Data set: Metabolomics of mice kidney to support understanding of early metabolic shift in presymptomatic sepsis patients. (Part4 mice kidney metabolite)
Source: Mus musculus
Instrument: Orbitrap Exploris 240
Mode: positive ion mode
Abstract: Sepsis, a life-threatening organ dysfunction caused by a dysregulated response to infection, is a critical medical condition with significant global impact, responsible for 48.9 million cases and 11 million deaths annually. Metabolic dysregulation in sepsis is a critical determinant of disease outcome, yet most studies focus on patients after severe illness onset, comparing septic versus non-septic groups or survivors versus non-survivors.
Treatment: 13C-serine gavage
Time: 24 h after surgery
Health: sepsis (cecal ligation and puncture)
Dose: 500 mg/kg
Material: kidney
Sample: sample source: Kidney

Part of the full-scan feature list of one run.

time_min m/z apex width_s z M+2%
5.83 234.177 2.5e5 2 - -
5.83 427.583 2.3e5 3 3 -
5.83 568.834 2.0e5 3 2 -
5.83 365.234 2.0e5 3 - -
5.83 526.262 1.9e5 3 2 -
5.83 136.076 1.7e5 3 - -
5.83 350.174 1.5e5 3 - -
5.83 566.237 1.5e5 3 - -
5.84 189.123 1.0e6 3 - -
5.84 221.170 7.8e5 3 2 -
5.84 404.193 6.5e5 3 1 -
5.84 360.213 5.7e5 3 - -
5.84 297.145 3.7e5 3 - -
5.84 594.793 3.4e5 2 - -
5.84 562.789 3.2e5 3 2 -
5.84 143.118 3.2e5 3 - -
5.84 362.132 2.8e5 3 - -
5.84 569.084 2.8e5 3 - -
5.84 340.150 2.8e5 3 - -
5.84 657.357 1.8e5 3 - -
5.84 213.160 1.7e5 6 - -
5.84 476.266 1.6e5 3 - -
5.84 758.109 1.6e5 3 3 -
5.85 568.809 8.2e5 3 2 -
5.85 247.129 5.0e5 3 - -
5.85 265.195 3.1e5 3 - -
5.85 116.071 2.5e5 79 - -
5.85 659.373 2.5e5 3 - -
5.85 379.542 2.5e5 3 3 -
5.85 300.155 2.1e5 3 - -
5.85 345.212 2.1e5 3 - -
5.85 559.284 2.1e5 3 - -
5.85 372.225 1.9e5 3 - -
5.85 497.772 1.9e5 3 2 -
5.85 431.220 1.8e5 3 - -
5.85 361.207 1.7e5 3 - -
5.85 614.831 1.7e5 3 - -
5.86 225.121 1.2e6 3 1 -
5.86 501.314 7.1e5 3 - -
5.86 373.256 7.1e5 3 1 -
5.86 157.133 5.1e5 3 - -
5.86 299.190 4.4e5 3 - -
5.86 185.128 2.9e5 5 - -
5.86 523.257 2.6e5 3 2 -
5.86 416.287 2.3e5 3 - -
5.86 549.309 2.2e5 3 2 -
5.86 572.259 2.2e5 3 2 -
5.86 382.245 2.1e5 3 - -
5.86 373.244 2.0e5 3 - -
5.86 501.273 1.7e5 3 - -
5.86 320.164 1.7e5 3 - -
5.87 87.044 6.0e5 3 - -
5.87 401.287 3.9e5 3 1 -
5.87 133.049 3.3e5 3 - -
5.87 101.023 3.2e5 3 - -
5.87 155.031 3.1e5 3 - -
5.87 608.692 2.6e5 3 3 -
5.87 423.236 2.5e5 3 - -
5.88 300.217 8.6e5 3 - -
5.88 585.852 4.1e5 3 2 -
5.88 290.171 3.8e5 3 - -
5.88 423.579 3.4e5 3 3 -
5.88 312.153 3.4e5 3 - -
5.88 584.339 3.0e5 3 3 -
5.88 389.239 2.2e5 3 - -
5.88 613.365 2.0e5 5 3 -
5.88 428.251 1.9e5 3 - -
5.88 550.807 1.8e5 3 - -
5.88 599.831 1.6e5 3 2 -
5.88 401.227 1.5e5 4 2 -
5.88 615.331 1.5e5 4 2 -
5.89 256.850 8.2e5 3 3 -
5.89 499.256 5.0e5 5 2 -
5.89 306.145 3.6e5 3 - -
5.89 215.139 3.3e5 3 - -
5.89 502.298 2.8e5 3 - -
5.89 326.169 2.1e5 5 - -
5.89 556.345 2.0e5 3 - -
5.90 522.304 9.2e5 3 1 -
5.90 331.198 6.1e5 3 - -
5.90 726.834 3.9e5 3 2 -
5.90 364.719 3.3e5 3 2 -
5.90 484.892 2.6e5 3 3 -
5.90 359.229 2.5e5 3 - -
5.90 261.655 2.5e5 3 - -
5.90 403.267 2.1e5 3 - -
5.90 655.009 2.0e5 3 3 -
5.90 565.334 1.9e5 3 - -
5.90 474.304 1.8e5 3 - -
5.90 677.706 1.8e5 3 3 -
5.90 424.699 1.7e5 3 2 -
5.90 135.102 1.6e5 3 - -
5.90 488.211 1.5e5 5 2 -
5.92 501.754 7.4e5 3 2 -
5.92 281.099 6.4e5 3 - -
5.92 314.716 4.1e5 3 - -
5.92 270.155 3.7e5 3 - -
5.92 269.160 3.1e5 3 - -
5.92 407.185 2.9e5 3 - -
5.92 526.968 2.9e5 3 - -
5.92 453.234 2.4e5 3 3 -
5.92 353.180 2.0e5 3 - -
5.92 318.202 1.8e5 3 - -
5.92 679.848 1.8e5 3 2 -
5.92 437.250 1.6e5 3 - -
5.92 663.353 1.5e5 3 3 -
5.93 308.197 5.1e5 3 - -
5.93 350.171 3.8e5 3 - -
5.93 457.775 3.1e5 3 2 -
5.93 258.170 2.5e5 3 - -
5.93 451.259 2.4e5 3 2 -
5.93 564.325 1.8e5 4 2 -
5.93 363.766 1.5e5 3 - -
5.94 345.145 4.4e5 3 - -
5.94 439.224 3.7e5 3 2 -
5.94 159.102 3.4e5 3 - -
5.94 584.838 3.2e5 3 - -
5.94 242.666 3.1e5 3 - -
5.94 85.065 2.2e5 3 - -
5.94 264.188 2.2e5 3 - -
5.94 548.968 2.1e5 3 - -
5.94 444.275 2.1e5 3 - -
5.94 347.192 2.0e5 6 - -
5.94 360.213 2.0e5 3 - -
5.94 569.790 1.4e5 4 - -
5.95 344.211 1.3e6 3 2 -
5.95 755.077 8.3e5 3 3 -
5.95 253.152 7.2e5 3 - -
5.95 237.123 6.4e5 3 - -
5.95 313.122 5.8e5 4 1 -
5.95 393.266 5.2e5 3 2 -
5.95 278.117 5.1e5 3 - -
5.95 394.744 5.1e5 3 2 -
5.95 566.560 4.6e5 3 2 -
5.95 393.225 4.4e5 3 2 -
5.95 388.219 4.4e5 3 - -
5.95 379.724 4.4e5 3 2 -
5.95 486.304 3.5e5 2 - -
5.95 552.969 2.9e5 3 3 -
5.95 527.288 2.7e5 3 2 -
5.95 386.213 2.7e5 3 - -
5.95 497.233 2.5e5 3 - -
5.95 300.099 2.5e5 3 - -
5.95 614.807 2.5e5 3 2 -
5.95 567.312 1.5e5 3 - -
5.96 310.174 5.9e5 3 - -
5.96 373.281 5.7e5 3 - -
5.96 199.144 5.1e5 3 - -
5.96 566.811 4.7e5 3 - -
5.96 526.361 4.5e5 3 2 -
5.96 414.237 3.9e5 5 1 -
5.96 344.228 3.3e5 3 - -
5.96 580.692 3.2e5 2 3 -
5.96 579.325 2.5e5 3 - -
5.96 595.983 1.4e5 3 3 -
5.96 450.209 1.4e5 3 - -
5.97 336.203 1.3e6 3 1 -
5.97 831.422 6.8e5 3 1 13
5.97 361.198 6.5e5 3 - -
5.97 351.693 4.6e5 3 - -
5.97 425.251 4.2e5 3 - -
5.97 293.190 3.7e5 5 2 -
5.97 426.235 3.3e5 3 2 -
5.97 246.145 3.1e5 3 - -
5.97 853.403 2.9e5 3 1 -
5.97 572.313 2.7e5 2 3 -
5.97 460.277 2.7e5 5 - -
5.97 427.205 2.4e5 3 - -
5.97 416.214 2.4e5 3 2 -
5.97 735.056 2.3e5 3 3 -
5.98 473.573 6.5e5 3 3 -
5.98 709.855 4.5e5 3 2 -
5.98 283.127 2.9e5 3 - -
5.98 165.112 2.6e5 3 - -
5.98 601.335 2.1e5 4 1 -
5.98 444.293 1.9e5 5 - -
5.98 643.359 1.8e5 3 - -
5.98 671.390 1.7e5 2 - -
5.98 403.254 1.6e5 3 - -
5.98 586.369 1.5e5 6 - -
5.99 255.132 6.0e5 3 1 -
5.99 254.094 5.6e5 3 - -
5.99 580.621 5.0e5 2 3 -
5.99 335.188 3.8e5 3 - -
5.99 658.342 2.8e5 3 3 -
5.99 503.830 2.7e5 3 2 -
5.99 332.218 2.5e5 3 - -
5.99 766.456 1.7e5 3 - -
5.99 572.341 1.5e5 4 - -
6.01 364.755 1.2e6 3 2 -
6.01 256.176 1.0e6 3 - -
6.01 576.020 1.0e6 3 3 -
6.01 133.086 7.2e5 3 - -
6.01 462.238 6.7e5 3 - -
6.01 251.106 4.0e5 3 - -
6.01 261.131 3.1e5 3 - -
6.01 552.777 2.7e5 3 - -
6.01 269.096 2.3e5 3 - -
6.01 388.232 2.1e5 3 - -
6.01 215.139 2.0e5 3 - -
